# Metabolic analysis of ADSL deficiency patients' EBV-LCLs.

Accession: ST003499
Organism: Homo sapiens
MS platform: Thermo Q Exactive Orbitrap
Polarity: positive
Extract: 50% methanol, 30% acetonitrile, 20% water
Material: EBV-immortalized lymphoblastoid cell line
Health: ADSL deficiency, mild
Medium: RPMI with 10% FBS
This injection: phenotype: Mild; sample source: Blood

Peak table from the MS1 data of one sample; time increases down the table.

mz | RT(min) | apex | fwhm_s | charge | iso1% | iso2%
91.054 | 7.33 | 7.8e4 | 13 | - | - | -
170.129 | 7.33 | 7.8e4 | 35 | - | - | -
174.076 | 7.33 | 7.2e4 | 8 | - | - | -
122.077 | 7.35 | 1.9e5 | 16 | - | - | -
380.337 | 7.35 | 1.8e5 | 50 | - | - | -
212.085 | 7.35 | 1.6e5 | 62 | - | - | -
118.123 | 7.35 | 1.2e5 | 15 | - | - | -
320.243 | 7.35 | 1.1e5 | 38 | - | - | -
188.128 | 7.35 | 1.1e5 | 8 | - | - | -
122.045 | 7.35 | 9.6e4 | 15 | - | - | -
155.118 | 7.35 | 9.5e4 | 13 | - | - | -
200.059 | 7.35 | 8.0e4 | 19 | - | - | -
90.055 | 7.37 | 1.1e5 | 8 | - | - | -
122.085 | 7.39 | 2.7e5 | 18 | - | - | -
132.066 | 7.39 | 2.1e5 | 29 | - | - | -
205.108 | 7.39 | 2.0e5 | 55 | - | - | -
145.134 | 7.39 | 9.0e4 | 39 | - | - | -
236.113 | 7.39 | 8.3e4 | 35 | - | - | -
430.071 | 7.39 | 8.1e4 | 11 | - | - | -
122.086 | 7.41 | 2.8e5 | 20 | - | - | -
114.055 | 7.41 | 2.3e5 | 44 | - | - | -
272.150 | 7.41 | 2.1e5 | 43 | - | - | -
512.415 | 7.41 | 1.4e5 | 29 | - | - | -
174.113 | 7.41 | 1.3e5 | 9 | - | - | -
611.184 | 7.41 | 1.0e5 | 44 | - | - | -
220.182 | 7.41 | 9.7e4 | 9 | - | - | -
122.089 | 7.41 | 7.5e4 | 16 | - | - | -
95.060 | 7.43 | 5.7e5 | 304 | - | - | -
162.054 | 7.43 | 3.6e5 | 9 | - | - | -
162.089 | 7.43 | 2.8e5 | 16 | - | - | -
350.326 | 7.43 | 2.3e5 | 174 | - | - | -
208.128 | 7.43 | 2.1e5 | 43 | - | - | -
468.389 | 7.43 | 1.8e5 | 57 | - | - | -
190.098 | 7.45 | 3.6e5 | 160 | - | - | -
162.097 | 7.45 | 3.2e5 | 21 | - | - | -
98.984 | 7.45 | 2.6e5 | 8 | - | - | -
138.055 | 7.45 | 1.9e5 | 16 | - | - | -
168.065 | 7.45 | 1.9e5 | 9 | - | - | -
128.107 | 7.45 | 1.5e5 | 16 | - | - | -
206.140 | 7.45 | 1.4e5 | 43 | - | - | -
102.091 | 7.48 | 5.7e5 | 20 | - | - | -
162.125 | 7.48 | 5.4e5 | 15 | - | - | -
162.095 | 7.48 | 3.6e5 | 11 | - | - | -
149.023 | 7.48 | 3.1e5 | 174 | - | - | -
162.086 | 7.48 | 2.6e5 | 10 | - | - | -
123.078 | 7.48 | 1.9e5 | 20 | - | - | -
163.123 | 7.48 | 1.4e5 | 19 | - | - | -
290.161 | 7.48 | 1.3e5 | 44 | - | - | -
113.071 | 7.48 | 1.3e5 | 15 | - | - | -
148.087 | 7.50 | 2.4e5 | 92 | - | - | -
346.032 | 7.50 | 1.8e5 | 48 | - | - | -
165.120 | 7.50 | 1.4e5 | 9 | - | - | -
164.119 | 7.52 | 4.4e5 | 25 | - | - | -
207.159 | 7.52 | 2.6e5 | 167 | - | - | -
193.134 | 7.52 | 2.0e5 | 15 | - | - | -
172.133 | 7.52 | 1.3e5 | 20 | - | - | -
162.103 | 7.54 | 9.0e5 | 23 | - | - | -
162.124 | 7.54 | 7.5e5 | 15 | - | - | -
162.168 | 7.54 | 5.5e5 | 20 | - | - | -
162.099 | 7.54 | 4.5e5 | 10 | - | - | -
332.185 | 7.54 | 3.3e5 | 163 | - | - | -
103.039 | 7.54 | 2.4e5 | 19 | - | - | -
144.066 | 7.54 | 1.5e5 | 13 | - | - | -
169.097 | 7.54 | 1.3e5 | 10 | - | - | -
227.139 | 7.54 | 1.1e5 | 28 | - | - | -
115.095 | 7.54 | 9.8e4 | 13 | - | - | -
153.091 | 7.54 | 9.0e4 | 16 | - | - | -
187.999 | 7.54 | 8.2e4 | 10 | - | - | -
225.135 | 7.56 | 3.4e5 | 177 | - | - | -
270.181 | 7.56 | 1.9e5 | 94 | - | - | -
120.102 | 7.56 | 1.5e5 | 8 | - | - | -
167.106 | 7.56 | 1.3e5 | 8 | - | - | -
166.086 | 7.56 | 1.3e5 | 48 | - | - | -
115.075 | 7.56 | 1.1e5 | 11 | - | - | -
149.071 | 7.56 | 1.0e5 | 11 | - | - | -
81.045 | 7.58 | 8.7e5 | 168 | - | - | -
127.087 | 7.58 | 3.2e5 | 208 | - | - | -
139.050 | 7.58 | 1.9e5 | 8 | - | - | -
232.128 | 7.58 | 1.5e5 | 5 | - | - | -
99.055 | 7.60 | 3.5e5 | 172 | - | - | -
248.170 | 7.60 | 2.6e5 | 169 | - | - | -
156.138 | 7.60 | 2.0e5 | 9 | - | - | -
354.285 | 7.60 | 1.9e5 | 80 | - | - | -
203.015 | 7.60 | 1.3e5 | 6 | - | - | -
102.068 | 7.60 | 1.0e5 | 4 | - | - | -
286.201 | 7.60 | 9.9e4 | 14 | - | - | -
161.613 | 7.60 | 9.0e4 | 18 | - | - | -
400.244 | 7.62 | 3.6e5 | 207 | - | - | -
224.997 | 7.64 | 1.1e5 | 10 | - | - | -
162.170 | 7.66 | 5.7e5 | 11 | - | - | -
162.054 | 7.66 | 3.3e5 | 4 | - | - | -
408.368 | 7.66 | 2.0e5 | 177 | - | - | -
162.140 | 7.66 | 1.4e5 | 8 | - | - | -
178.107 | 7.66 | 1.0e5 | 6 | - | - | -
161.092 | 7.71 | 2.1e5 | 15 | - | - | -
146.111 | 7.71 | 1.6e5 | 8 | - | - | -
222.170 | 7.71 | 1.3e5 | 14 | - | - | -
248.150 | 7.71 | 1.0e5 | 13 | - | - | -
188.958 | 7.71 | 9.7e4 | 10 | - | - | -
233.915 | 7.73 | 4.6e5 | 183 | - | - | -
139.050 | 7.73 | 1.6e5 | 10 | - | - | -
148.124 | 7.73 | 8.6e4 | 13 | - | - | -
181.122 | 7.75 | 8.3e4 | 27 | - | - | -
211.144 | 7.77 | 1.9e5 | 15 | - | - | -
185.092 | 7.77 | 1.5e5 | 107 | - | - | -
183.102 | 7.77 | 1.2e5 | 15 | - | - | -
401.248 | 7.77 | 1.1e5 | 19 | - | - | -
220.182 | 7.77 | 9.1e4 | 10 | - | - | -
221.138 | 7.77 | 7.9e4 | 24 | - | - | -
231.143 | 7.79 | 1.3e5 | 67 | - | - | -
107.060 | 7.79 | 9.6e4 | 10 | - | - | -
241.155 | 7.81 | 6.8e5 | 206 | 1 | 16 | -
98.984 | 7.81 | 3.1e5 | 27 | - | - | -
277.089 | 7.81 | 1.9e5 | 16 | - | - | -
125.084 | 7.81 | 1.5e5 | 54 | - | - | -
147.115 | 7.81 | 1.3e5 | 15 | - | - | -
147.022 | 7.81 | 1.3e5 | 24 | - | - | -
89.071 | 7.81 | 1.3e5 | 52 | - | - | -
360.047 | 7.81 | 1.0e5 | 76 | - | - | -
126.091 | 7.81 | 1.0e5 | 67 | - | - | -
264.159 | 7.81 | 1.0e5 | 70 | - | - | -
124.082 | 7.81 | 9.1e4 | 43 | - | - | -
191.082 | 7.81 | 8.1e4 | 80 | - | - | -
101.067 | 7.81 | 7.8e4 | 9 | - | - | -
223.096 | 7.81 | 7.1e4 | 16 | - | - | -
151.123 | 7.83 | 4.8e5 | 91 | - | - | -
123.055 | 7.83 | 4.2e5 | 90 | - | - | -
335.157 | 7.83 | 1.8e5 | 84 | - | - | -
204.087 | 7.83 | 1.7e5 | 111 | - | - | -
526.431 | 7.83 | 1.6e5 | 77 | - | - | -
186.113 | 7.83 | 1.3e5 | 20 | - | - | -
177.055 | 7.83 | 1.2e5 | 59 | - | - | -
98.071 | 7.83 | 8.0e4 | 16 | - | - | -
201.160 | 7.83 | 7.7e4 | 18 | - | - | -
194.118 | 7.85 | 3.8e5 | 168 | - | - | -
780.633 | 7.85 | 1.1e5 | 16 | - | - | -
158.096 | 7.85 | 1.0e5 | 77 | - | - | -
166.086 | 7.85 | 1.0e5 | 42 | - | - | -
228.084 | 7.85 | 1.0e5 | 29 | - | - | -
151.087 | 7.85 | 8.8e4 | 10 | - | - | -
348.990 | 7.85 | 8.4e4 | 14 | - | - | -
155.118 | 7.85 | 7.2e4 | 13 | - | - | -
250.119 | 7.85 | 7.2e4 | 37 | - | - | -
314.160 | 7.85 | 7.1e4 | 28 | - | - | -
86.096 | 7.88 | 2.0e5 | 28 | - | - | -
146.123 | 7.88 | 1.6e5 | 25 | - | - | -
256.175 | 7.88 | 1.2e5 | 16 | - | - | -
102.068 | 7.88 | 1.1e5 | 32 | - | - | -
187.999 | 7.88 | 1.0e5 | 42 | - | - | -
155.082 | 7.88 | 9.8e4 | 13 | - | - | -
158.118 | 7.88 | 9.5e4 | 51 | - | - | -
146.126 | 7.88 | 8.5e4 | 13 | - | - | -
184.133 | 7.88 | 7.4e4 | 9 | - | - | -
145.105 | 7.90 | 2.9e5 | 20 | - | - | -
151.032 | 7.90 | 1.4e5 | 95 | - | - | -
87.044 | 7.90 | 9.1e4 | 25 | - | - | -
169.134 | 7.92 | 1.0e5 | 34 | - | - | -
115.095 | 7.92 | 9.7e4 | 27 | - | - | -
166.111 | 7.92 | 7.7e4 | 38 | - | - | -
168.102 | 7.92 | 7.3e4 | 21 | - | - | -
237.911 | 7.94 | 1.1e5 | 46 | - | - | -
223.169 | 7.94 | 7.3e4 | 29 | - | - | -
520.332 | 7.94 | 7.3e4 | 39 | - | - | -
101.074 | 7.96 | 9.8e4 | 13 | - | - | -
138.091 | 7.96 | 7.5e4 | 8 | - | - | -
167.082 | 7.98 | 1.8e5 | 84 | - | - | -
140.071 | 7.98 | 1.1e5 | 25 | - | - | -
212.063 | 7.98 | 8.6e4 | 8 | - | - | -
186.222 | 7.98 | 8.3e4 | 80 | - | - | -
188.035 | 8.00 | 5.2e5 | 21 | - | - | -
204.123 | 8.00 | 2.9e5 | 5 | - | - | -
250.010 | 8.00 | 1.4e5 | 20 | - | - | -
109.101 | 8.00 | 8.8e4 | 5 | - | - | -
188.027 | 8.00 | 8.1e4 | 46 | - | - | -
149.027 | 8.02 | 2.9e5 | 20 | - | - | -
98.984 | 8.02 | 2.7e5 | 5 | - | - | -
383.217 | 8.02 | 1.7e5 | 42 | - | - | -
295.166 | 8.02 | 1.3e5 | 77 | - | - | -
210.113 | 8.02 | 7.6e4 | 43 | - | - | -
210.017 | 8.04 | 1.8e5 | 20 | - | - | -
247.079 | 8.04 | 1.5e5 | 20 | - | - | -
342.202 | 8.04 | 1.1e5 | 39 | - | - | -
206.072 | 8.04 | 9.3e4 | 25 | - | - | -
273.134 | 8.04 | 8.7e4 | 16 | - | - | -
280.165 | 8.07 | 1.6e5 | 44 | - | - | -
365.207 | 8.09 | 8.1e4 | 57 | - | - | -
183.113 | 8.11 | 7.5e4 | 62 | - | - | -
101.067 | 8.13 | 8.1e4 | 20 | - | - | -
288.253 | 8.13 | 7.7e4 | 49 | - | - | -
185.117 | 8.13 | 7.1e4 | 18 | - | - | -
268.154 | 8.15 | 9.1e4 | 21 | - | - | -
220.182 | 8.15 | 8.5e4 | 70 | - | - | -
173.081 | 8.15 | 7.9e4 | 34 | - | - | -
405.200 | 8.17 | 4.5e5 | 145 | - | - | -
483.408 | 8.17 | 1.0e5 | 43 | - | - | -
211.108 | 8.17 | 7.5e4 | 35 | - | - | -
156.102 | 8.19 | 1.6e5 | 33 | - | - | -
198.112 | 8.19 | 1.6e5 | 107 | - | - | -
112.076 | 8.19 | 1.3e5 | 33 | - | - | -
247.129 | 8.21 | 1.5e5 | 37 | - | - | -
